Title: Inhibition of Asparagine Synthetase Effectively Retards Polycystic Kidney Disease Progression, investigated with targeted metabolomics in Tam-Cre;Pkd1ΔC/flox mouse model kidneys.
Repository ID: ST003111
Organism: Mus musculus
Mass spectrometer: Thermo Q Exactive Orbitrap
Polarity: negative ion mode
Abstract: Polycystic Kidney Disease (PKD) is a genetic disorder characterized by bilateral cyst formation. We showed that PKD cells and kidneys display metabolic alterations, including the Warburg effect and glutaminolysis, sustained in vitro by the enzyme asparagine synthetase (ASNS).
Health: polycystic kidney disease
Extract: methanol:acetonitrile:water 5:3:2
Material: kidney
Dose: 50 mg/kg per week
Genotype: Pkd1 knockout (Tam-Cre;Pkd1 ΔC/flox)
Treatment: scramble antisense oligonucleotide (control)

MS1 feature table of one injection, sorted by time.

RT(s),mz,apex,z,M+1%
115,254.176,1.1e5,-,-
115,515.290,9.7e4,-,-
115,607.480,9.4e4,-,-
115,238.098,8.9e4,-,-
115,526.315,8.7e4,-,-
115,140.986,7.2e4,-,-
115,354.174,6.7e4,-,-
115,305.179,6.3e4,-,-
115,377.110,6.4e5,-,-
115,307.159,2.4e5,-,-
115,201.150,2.3e5,-,-
115,641.091,1.0e5,-,-
115,373.187,8.4e4,-,-
115,419.229,7.1e4,-,-
116,595.289,7.3e5,1,31
116,283.104,6.8e5,-,-
116,568.268,4.2e5,1,46
116,68.810,2.5e5,-,-
116,333.135,2.2e5,-,-
116,719.214,2.0e5,1,45
116,365.140,1.6e5,-,-
116,520.268,1.1e5,-,-
116,71.477,1.1e5,-,-
116,359.171,1.1e5,-,-
116,361.187,7.5e4,-,-
116,244.138,4.7e5,1,16
116,365.073,4.5e5,-,-
116,263.165,4.1e5,-,-
116,266.148,3.0e5,-,-
116,359.065,2.9e5,-,-
116,79.957,2.6e5,-,-
116,479.301,2.2e5,-,-
116,397.078,2.1e5,-,-
116,444.243,1.5e5,1,38
116,253.093,1.3e5,-,-
116,673.420,8.3e4,-,-
116,127.040,7.8e4,-,-
116,801.549,7.1e4,-,-
116,389.301,6.1e4,-,-
116,249.150,1.9e5,-,-
116,144.046,1.3e5,-,-
116,589.360,1.1e5,-,-
116,79.958,8.6e4,-,-
116,284.103,7.0e4,-,-
116,321.174,4.9e5,1,25
116,239.067,2.4e5,-,-
116,359.187,2.2e5,-,-
116,569.391,1.0e5,-,-
116,357.192,1.0e5,-,-
117,675.382,3.5e5,1,34
117,540.367,3.2e5,1,37
117,526.351,3.1e5,1,29
117,587.307,2.7e5,-,-
117,583.407,1.7e5,-,-
117,522.238,1.6e5,2,61
117,295.086,1.1e5,-,-
117,72.800,1.1e5,-,-
117,270.208,1.0e5,-,-
117,461.255,9.2e4,-,-
117,625.357,8.6e4,-,-
117,699.472,7.7e4,-,-
117,529.305,7.0e4,-,-
117,284.108,6.9e4,-,-
117,411.094,5.0e5,1,25
117,496.268,4.2e5,1,23
117,603.376,3.2e5,1,39
117,303.200,3.1e5,1,16
117,531.273,2.7e5,-,-
117,623.345,2.3e5,-,-
117,645.305,1.9e5,-,-
117,592.306,1.2e5,-,-
117,325.166,1.1e5,-,-
117,155.071,8.9e4,-,-
117,695.351,8.9e4,-,-
117,745.550,8.7e4,-,-
117,159.066,8.6e4,-,-
117,719.442,8.5e4,-,-
117,331.176,6.3e4,-,-
117,507.273,6.0e5,1,30
117,253.145,5.9e5,1,15
117,379.156,2.8e5,1,18
117,183.013,1.8e5,-,-
117,532.276,1.6e5,-,-
117,552.273,1.5e5,-,-
117,77.792,1.5e5,-,-
117,209.155,1.5e5,-,-
117,313.115,1.1e5,-,-
117,407.244,9.3e4,-,-
117,417.228,5.5e5,1,30
117,557.309,2.2e5,-,-
117,271.061,2.1e5,-,-
117,617.391,1.3e5,-,-
117,211.134,1.1e5,-,-
117,528.273,1.1e5,-,-
117,527.783,9.5e4,-,-
117,287.186,9.3e4,-,-
117,227.129,6.4e4,-,-
117,871.691,6.3e4,-,-
118,597.305,5.6e5,-,-
118,410.237,2.6e5,-,-
118,434.237,2.5e5,1,42
118,386.237,1.9e5,-,-
118,522.284,1.7e5,-,-
118,373.203,1.1e5,-,-
118,317.216,1.1e5,-,-
118,401.218,1.0e5,-,-
118,223.125,1.0e5,-,-
118,647.320,7.9e4,-,-
118,405.141,2.9e5,-,-
118,482.289,2.9e5,-,-
118,337.184,2.5e5,-,-
118,432.221,1.9e5,-,-
118,462.299,1.9e5,1,33
118,369.220,1.5e5,-,-
118,689.398,1.5e5,1,45
118,332.174,1.2e5,-,-
118,533.288,1.2e5,-,-
118,271.155,1.0e5,-,-
118,341.180,8.8e4,-,-
118,332.676,8.6e4,-,-
118,273.098,6.1e4,-,-
118,408.221,2.4e5,-,-
118,580.268,2.4e5,1,39
118,329.176,2.0e5,-,-
118,393.172,2.0e5,-,-
118,583.325,1.5e5,-,-
118,256.192,1.4e5,-,-
118,81.296,1.3e5,-,-
118,169.087,1.1e5,-,-
118,631.407,1.1e5,-,-
118,371.226,9.1e4,-,-
118,401.182,9.0e4,-,-
118,222.121,7.3e5,-,-
118,425.110,4.6e5,1,21
118,129.092,3.7e5,-,-
118,483.273,3.4e5,1,19
118,329.197,3.3e5,-,-
118,651.376,2.2e5,-,-
118,374.201,1.6e5,1,40
118,208.105,1.5e5,-,-
118,168.030,1.2e5,-,-
118,269.046,7.8e4,-,-
119,362.237,4.3e5,1,25
119,556.268,2.5e5,-,-
119,272.169,2.2e5,1,22
119,748.569,1.2e5,-,-
119,255.160,1.2e5,-,-
119,99.045,8.0e4,-,-
119,393.104,7.1e4,-,-
119,584.384,6.6e4,-,-
119,509.288,6.4e5,1,26
119,307.193,2.2e5,-,-
119,323.190,1.9e5,-,-
119,311.187,1.1e5,-,-
119,82.041,6.9e4,-,-
119,485.279,5.5e5,-,-
119,177.092,2.2e5,-,-
119,415.197,7.0e4,-,-
119,759.566,6.5e4,-,-
120,840.576,3.1e5,-,-
120,388.253,2.9e5,-,-
120,277.145,2.8e5,-,-
120,529.305,2.8e5,-,-
120,485.249,2.5e5,2,51
120,526.315,2.3e5,-,-
120,258.153,1.7e5,-,-
120,299.186,1.4e5,-,-
120,313.145,1.3e5,-,-
120,349.205,1.3e5,-,-
120,400.216,1.2e5,-,-
120,329.233,1.2e5,-,-
120,269.212,7.9e4,-,-
120,445.296,7.5e4,-,-
120,199.134,4.3e5,-,-
120,409.236,3.7e5,-,-
120,66.591,2.5e5,-,-
120,415.234,2.3e5,-,-
120,573.330,2.1e5,1,31
120,439.125,2.0e5,-,-
120,653.302,2.0e5,1,35
120,367.231,1.3e5,-,-
120,407.187,1.2e5,-,-
120,403.196,1.1e5,-,-
120,643.319,9.7e4,-,-
120,923.506,9.4e4,-,-
120,267.160,7.8e4,-,-
120,745.551,6.8e4,-,-
120,375.277,1.0e5,-,-
120,269.176,9.0e4,-,-
120,699.246,8.8e4,-,-
120,119.035,8.3e4,-,-
120,127.040,6.7e4,-,-
120,307.195,4.8e5,-,-
120,351.217,3.9e5,1,26
120,448.274,3.6e5,1,34
120,395.244,3.5e5,1,19
120,805.580,3.3e5,1,24
120,878.592,2.1e5,1,62
120,481.295,1.7e5,-,-
120,814.561,1.4e5,-,-
120,571.349,1.2e5,-,-
120,362.172,1.1e5,-,-
120,431.177,6.9e4,-,-
120,419.247,6.6e4,-,-
121,389.197,5.6e5,1,28
121,403.213,4.3e5,1,28
121,474.257,3.1e5,2,55
121,439.270,2.7e5,1,26
121,483.296,2.1e5,-,-
121,527.322,1.8e5,-,-
121,827.564,1.8e5,-,-
121,561.814,1.7e5,-,-
121,486.257,1.6e5,2,71
121,753.384,1.3e5,-,-
121,435.252,1.2e5,-,-
121,375.309,8.7e4,-,-
121,615.375,7.9e4,-,-
121,612.261,7.4e4,-,-
121,241.108,7.2e4,-,-
121,417.156,3.1e5,1,26
121,829.580,2.9e5,-,-
121,165.056,2.7e5,-,-
121,403.140,2.4e5,-,-
121,832.598,1.6e5,-,-
121,856.604,1.3e5,-,-
121,557.298,8.3e4,-,-
121,251.060,6.9e4,-,-
121,417.211,7.0e5,1,25
121,106.041,6.9e5,-,-
121,257.176,4.0e5,-,-
121,83.025,4.0e5,-,-
121,353.215,3.3e5,1,21
121,239.165,1.2e5,-,-
121,109.041,1.0e5,-,-
121,566.383,9.6e4,-,-
121,824.545,7.2e4,-,-
121,357.210,7.2e4,-,-
121,209.155,6.3e4,-,-
121,818.591,6.1e5,1,54
121,854.592,4.9e5,-,-
121,826.560,3.3e5,-,-
121,446.170,3.2e5,-,-
121,747.566,2.4e5,-,-
121,482.254,2.2e5,-,-
121,852.576,1.9e5,-,-
121,406.263,1.9e5,-,-
121,232.098,1.7e5,-,-
121,475.265,1.6e5,-,-
121,285.171,1.5e5,-,-
121,596.393,1.4e5,1,32
121,356.226,1.1e5,-,-
121,552.367,9.6e4,-,-
121,371.084,8.5e4,-,-
121,305.082,8.3e4,-,-
121,377.273,6.8e4,-,-
122,270.207,5.7e5,1,16
122,868.607,5.0e5,1,55
122,843.595,3.2e5,-,-
122,892.607,2.4e5,-,-
122,351.221,2.3e5,-,-
122,390.269,2.1e5,-,-
122,475.767,1.9e5,-,-
122,152.035,1.6e5,-,-
122,321.220,1.1e5,-,-
122,291.160,1.1e5,-,-
122,89.174,1.0e5,-,-
122,511.304,9.7e4,-,-
122,358.123,6.5e4,-,-
122,469.284,4.4e5,1,35
122,225.150,1.5e5,-,-
122,800.545,1.2e5,-,-
122,309.171,7.1e5,1,14
122,806.498,3.8e5,-,-
122,513.310,2.6e5,-,-
122,311.117,1.7e5,-,-
122,622.336,1.7e5,-,-
122,557.336,1.1e5,-,-
122,431.227,9.9e4,-,-
123,461.249,4.5e5,-,-
123,489.278,2.9e5,1,46
123,90.731,1.0e5,-,-
123,197.061,2.7e5,-,-
123,155.108,2.4e5,-,-
123,666.060,1.6e5,-,-
123,463.264,1.3e5,2,60
123,297.047,1.2e5,-,-
123,482.756,1.0e5,-,-
123,838.560,9.8e4,-,-
123,97.328,6.2e4,-,-
123,387.286,6.2e5,1,22
123,406.242,4.8e5,1,30
123,333.247,2.8e5,-,-
123,365.236,2.1e5,-,-
123,255.079,1.9e5,-,-
123,439.273,1.4e5,-,-
123,458.294,1.2e5,-,-
123,571.312,1.1e5,-,-
123,144.923,9.6e4,-,-
123,383.245,8.6e4,-,-
123,610.409,7.7e4,-,-
123,295.155,6.1e4,-,-
123,761.581,2.1e5,1,49
123,215.051,2.1e5,-,-
123,382.242,2.0e5,-,-
123,846.614,1.8e5,1,28
123,809.517,1.4e5,-,-
123,277.144,1.3e5,-,-
123,784.505,1.3e5,-,-
123,760.513,1.1e5,-,-
123,297.244,6.8e4,-,-
124,566.346,2.4e5,-,-
124,786.529,2.1e5,-,-
124,379.234,1.6e5,-,-
124,777.548,1.1e5,-,-
124,229.181,3.4e5,1,12
124,580.362,3.4e5,1,30
124,790.560,2.3e5,-,-
124,315.160,1.4e5,-,-
124,409.261,1.3e5,-,-
124,437.267,9.4e4,-,-
124,229.145,7.2e4,-,-
124,497.168,6.3e4,-,-
124,842.592,5.9e5,-,-
124,828.576,4.6e5,-,-
124,430.263,3.8e5,1,24
124,215.165,3.0e5,-,-
124,841.579,2.1e5,-,-
124,893.611,1.5e5,-,-
124,867.595,1.4e5,-,-
124,349.242,1.2e5,-,-
124,853.579,1.2e5,-,-
124,837.548,9.7e4,-,-
124,832.513,9.7e4,-,-
124,309.207,8.0e4,-,-
124,871.625,7.5e4,-,-
124,780.482,7.4e4,-,-
124,453.288,7.3e4,-,-
124,315.218,7.0e4,-,-
124,251.165,6.3e4,-,-
124,845.611,5.1e5,-,-
124,776.544,2.4e5,-,-
124,237.150,2.0e5,-,-
124,193.087,1.2e5,-,-
124,166.051,1.2e5,-,-
124,819.551,9.0e4,-,-
124,281.176,8.0e4,-,-
125,299.186,3.1e5,-,-
125,808.514,2.7e5,-,-
125,291.070,1.4e5,-,-
125,473.403,5.1e5,1,31
125,293.176,4.9e5,-,-
125,271.192,3.7e5,-,-
125,106.041,2.4e5,-,-
125,585.328,2.2e5,1,36
125,449.312,1.5e5,-,-
125,286.202,1.3e5,-,-
125,227.202,1.2e5,-,-
125,608.318,6.5e4,-,-
125,359.120,6.1e4,-,-
125,480.309,3.9e5,1,30
125,530.302,3.5e5,1,36
125,557.321,1.6e5,-,-
125,791.564,1.2e5,-,-
125,226.181,1.1e5,-,-
125,638.440,1.0e5,-,-
125,315.254,8.4e4,-,-
125,351.216,8.3e4,-,-
125,129.092,6.1e4,-,-
126,366.222,7.3e5,-,-
126,224.028,3.5e5,-,-
126,855.595,2.6e5,-,-
126,807.501,1.8e5,-,-
126,211.127,1.7e5,-,-
126,341.270,1.7e5,-,-
126,285.065,1.4e5,-,-
126,305.176,1.1e5,-,-
126,97.328,8.9e4,-,-
126,197.118,7.9e4,-,-
126,257.133,7.0e4,-,-
126,357.228,1.8e5,-,-
126,435.278,1.2e5,1,30
126,758.498,1.0e5,-,-
126,93.824,8.9e4,-,-
126,357.123,4.9e5,-,-
126,259.137,3.2e5,-,-
126,245.121,2.3e5,-,-
126,283.192,2.1e5,-,-
126,463.289,1.8e5,-,-
126,477.304,1.4e5,-,-
126,335.223,1.1e5,-,-
126,163.040,1.1e5,-,-
126,359.262,7.6e4,-,-
126,193.123,7.3e5,-,-
126,371.138,3.5e5,-,-
126,375.278,1.9e5,-,-
126,523.419,1.1e5,-,-
126,241.145,6.2e4,-,-
127,192.111,1.9e5,-,-
127,358.242,1.6e5,-,-
127,395.244,1.2e5,-,-
